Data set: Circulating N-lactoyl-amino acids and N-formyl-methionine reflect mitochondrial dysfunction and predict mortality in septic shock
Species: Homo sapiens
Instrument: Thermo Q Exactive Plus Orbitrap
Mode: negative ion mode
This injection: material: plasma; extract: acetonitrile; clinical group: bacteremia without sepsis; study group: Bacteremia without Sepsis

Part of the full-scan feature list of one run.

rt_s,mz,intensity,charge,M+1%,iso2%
403,82.259,6.7e5,-,-,-
403,670.058,6.6e5,-,-,-
403,203.104,6.3e5,-,-,-
403,77.298,6.1e5,-,-,-
403,157.098,5.9e5,-,-,-
403,215.067,5.6e5,-,-,-
403,337.021,5.4e5,-,-,-
403,663.061,5.3e5,-,-,-
403,169.977,5.3e5,-,-,-
403,284.032,5.1e5,-,-,-
403,73.232,4.9e5,-,-,-
403,244.001,4.3e5,-,-,-
403,168.006,4.0e5,-,-,-
403,366.986,3.9e5,-,-,-
403,88.039,2.8e5,-,-,-
403,73.023,2.8e5,-,-,-
403,86.024,2.3e5,-,-,-
403,174.041,2.1e5,-,-,-
403,355.005,2.0e5,-,-,-
403,101.048,1.6e5,-,-,-
403,189.088,1.1e5,-,-,-
404,369.060,6.9e5,-,-,-
404,115.076,1.3e5,-,-,-
405,74.025,1.4e5,-,-,-
406,143.021,1.5e5,-,-,-
407,519.040,9.9e4,-,-,-
407,957.175,8.3e4,-,-,-
407,199.170,6.2e4,-,-,-
407,105.047,5.9e4,-,-,-
407,285.989,5.5e4,-,-,-
407,704.036,5.4e4,-,-,-
407,207.014,4.5e4,-,-,-
407,166.062,2.4e4,-,-,-
409,307.078,3.9e5,-,-,-
409,665.085,2.2e5,1,25,-
409,116.072,1.8e5,-,-,-
409,627.139,1.2e5,-,-,-
409,331.079,8.9e4,-,-,-
409,138.020,5.5e4,-,-,-
409,227.087,5.4e4,-,-,-
409,291.008,4.5e4,-,-,-
409,392.013,4.0e4,-,-,-
409,219.015,3.7e4,-,-,-
409,645.108,3.2e4,-,-,-
409,335.110,3.1e4,-,-,-
410,111.009,2.9e5,-,-,-
410,305.063,1.4e5,-,-,-
410,205.035,1.3e5,-,-,-
410,709.049,1.1e5,1,24,-
410,123.902,6.4e4,-,-,-
410,105.019,5.4e4,-,-,-
410,102.056,4.7e4,-,-,-
410,106.059,4.4e4,-,-,-
410,159.030,3.5e4,-,-,-
410,740.989,2.8e4,-,-,-
410,233.155,2.6e4,-,-,-
411,703.032,1.6e5,-,-,-
411,687.067,1.6e5,1,22,-
411,725.015,1.4e5,-,-,-
411,272.071,1.3e5,-,-,-
411,209.030,8.0e4,-,-,-
411,143.108,7.9e4,-,-,-
411,541.022,6.8e4,-,-,-
411,152.047,6.4e4,-,-,-
411,185.076,5.6e4,-,-,-
411,336.051,5.3e4,-,-,-
411,706.041,5.1e4,-,-,-
411,671.102,4.9e4,-,-,-
411,172.998,4.8e4,-,-,-
411,120.057,4.8e4,-,-,-
411,162.049,3.5e4,-,-,-
411,544.031,3.2e4,-,-,-
411,158.993,3.2e4,-,-,-
411,728.023,2.7e4,-,-,-
411,174.012,2.5e4,-,-,-
412,449.153,6.5e5,1,19,-
412,433.015,5.4e5,1,11,-
412,515.018,1.4e5,-,-,-
412,112.052,1.0e5,-,-,-
412,401.069,1.0e5,-,-,-
412,191.010,6.1e4,-,-,-
412,538.014,5.9e4,2,33,-
412,407.089,5.6e4,-,-,-
412,80.012,5.3e4,-,-,-
412,224.073,5.1e4,-,-,-
412,695.049,4.3e4,-,-,-
412,358.033,4.3e4,-,-,-
412,698.058,4.0e4,-,-,-
412,157.994,3.3e4,-,-,-
412,141.073,3.1e4,-,-,-
412,166.015,3.1e4,-,-,-
413,190.036,2.7e5,1,11,-
413,74.025,9.1e4,-,-,-
413,283.264,8.2e4,-,-,-
413,261.073,8.2e4,-,-,-
413,114.936,5.6e4,-,-,-
413,280.043,4.5e4,-,-,-
413,100.010,3.8e4,-,-,-
413,522.048,3.1e4,-,-,-
413,158.912,3.0e4,-,-,-
